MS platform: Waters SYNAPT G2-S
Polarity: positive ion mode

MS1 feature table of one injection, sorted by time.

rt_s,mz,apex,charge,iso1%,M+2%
1416,337.864,4.6e2,-,-,-
1416,264.857,3.6e2,-,-,-
1416,387.837,3.3e2,-,-,-
1416,417.779,3.0e2,-,-,-
1416,318.865,2.8e2,-,-,-
1416,424.895,2.6e2,-,-,-
1416,170.910,2.6e2,-,-,-
1416,266.858,2.2e2,-,-,-
1416,197.907,2.1e2,-,-,-
1416,421.778,1.9e2,-,-,-
1419,218.924,5.0e2,-,-,-
1419,139.988,4.5e2,-,-,-
1419,132.047,4.1e2,-,-,-
1419,386.801,3.6e2,-,-,-
1419,297.874,3.4e2,-,-,-
1419,173.870,2.9e2,-,-,-
1419,229.894,2.6e2,-,-,-
1419,140.967,2.2e2,-,-,-
1419,485.763,2.1e2,-,-,-
1419,325.830,2.1e2,-,-,-
1419,313.848,1.8e2,-,-,-
1424,396.787,4.2e2,-,-,-
1424,252.875,3.7e2,-,-,-
1424,457.768,3.4e2,-,-,-
1424,236.934,2.2e2,-,-,-
1424,332.946,2.0e2,-,-,-
1427,347.820,4.0e2,-,-,-
1427,396.796,3.7e2,-,-,-
1427,407.788,3.7e2,-,-,-
1427,302.856,3.3e2,-,-,-
1427,354.864,3.0e2,-,-,-
1427,132.904,3.0e2,-,-,-
1427,461.774,2.8e2,-,-,-
1427,554.749,2.4e2,-,-,-
1427,330.812,2.3e2,-,-,-
1427,248.904,1.6e2,-,-,-
1432,428.037,5.1e2,-,-,-
1432,324.832,4.5e2,-,-,-
1432,391.810,4.2e2,-,-,-
1432,302.889,3.5e2,-,-,-
1432,467.791,3.4e2,-,-,-
1432,315.859,3.0e2,-,-,-
1432,286.883,2.9e2,-,-,-
1432,486.766,2.4e2,-,-,-
1432,322.835,1.9e2,-,-,-
1435,311.834,4.4e2,-,-,-
1435,397.800,3.9e2,-,-,-
1435,198.894,3.4e2,-,-,-
1435,382.833,3.1e2,-,-,-
1435,456.756,3.0e2,-,-,-
1435,217.103,2.6e2,-,-,-
1439,392.816,7.0e2,-,-,-
1439,330.849,5.1e2,-,-,-
1439,263.865,3.7e2,-,-,-
1439,199.179,3.6e2,-,-,-
1439,241.891,3.0e2,-,-,-
1444,363.864,5.6e2,-,-,-
1444,270.907,5.1e2,-,-,-
1444,343.832,3.1e2,-,-,-
1444,170.929,2.8e2,-,-,-
1447,270.915,4.9e2,-,-,-
1447,401.802,4.8e2,-,-,-
1447,347.815,4.5e2,-,-,-
1447,325.834,3.7e2,-,-,-
1447,282.907,3.2e2,-,-,-
1447,350.825,3.0e2,-,-,-
1447,179.990,2.7e2,-,-,-
1447,332.849,2.6e2,-,-,-
1447,180.918,2.3e2,-,-,-
1452,377.851,3.3e2,-,-,-
1452,367.801,2.9e2,-,-,-
1452,464.080,2.3e2,-,-,-
1452,451.747,1.7e2,-,-,-
1455,247.884,5.2e2,-,-,-
1455,198.932,3.4e2,-,-,-
1455,348.886,3.2e2,-,-,-
1455,266.914,2.9e2,-,-,-
1455,325.863,2.6e2,-,-,-
1455,358.844,2.3e2,-,-,-
1455,393.825,2.1e2,-,-,-
1455,346.856,2.1e2,-,-,-
1460,314.875,5.1e2,-,-,-
1460,323.831,4.6e2,-,-,-
1460,375.852,3.7e2,-,-,-
1460,319.857,3.1e2,-,-,-
1460,252.874,2.9e2,-,-,-
1460,262.925,2.6e2,-,-,-
1460,404.803,2.5e2,-,-,-
1460,230.955,2.0e2,-,-,-
1460,434.741,2.0e2,-,-,-
1463,360.885,6.2e2,-,-,-
1463,270.901,3.4e2,-,-,-
1463,242.882,3.1e2,-,-,-
1463,302.848,2.5e2,-,-,-
1463,210.930,2.5e2,-,-,-
1463,354.872,1.9e2,-,-,-
1467,357.841,7.6e2,-,-,-
1467,392.810,4.4e2,-,-,-
1467,247.895,3.6e2,-,-,-
1467,193.918,3.5e2,-,-,-
1467,195.120,2.2e2,-,-,-
1472,394.783,4.6e2,-,-,-
1472,429.235,4.0e2,-,-,-
1472,191.918,3.6e2,-,-,-
1472,282.869,2.6e2,-,-,-
1472,199.182,2.6e2,-,-,-
1475,209.924,5.4e2,-,-,-
1475,414.272,3.8e2,-,-,-
1475,141.983,2.4e2,-,-,-
1475,340.806,2.3e2,-,-,-
1483,477.775,4.2e2,-,-,-
1483,397.801,3.6e2,-,-,-
1483,254.899,3.0e2,-,-,-
1483,287.854,2.5e2,-,-,-
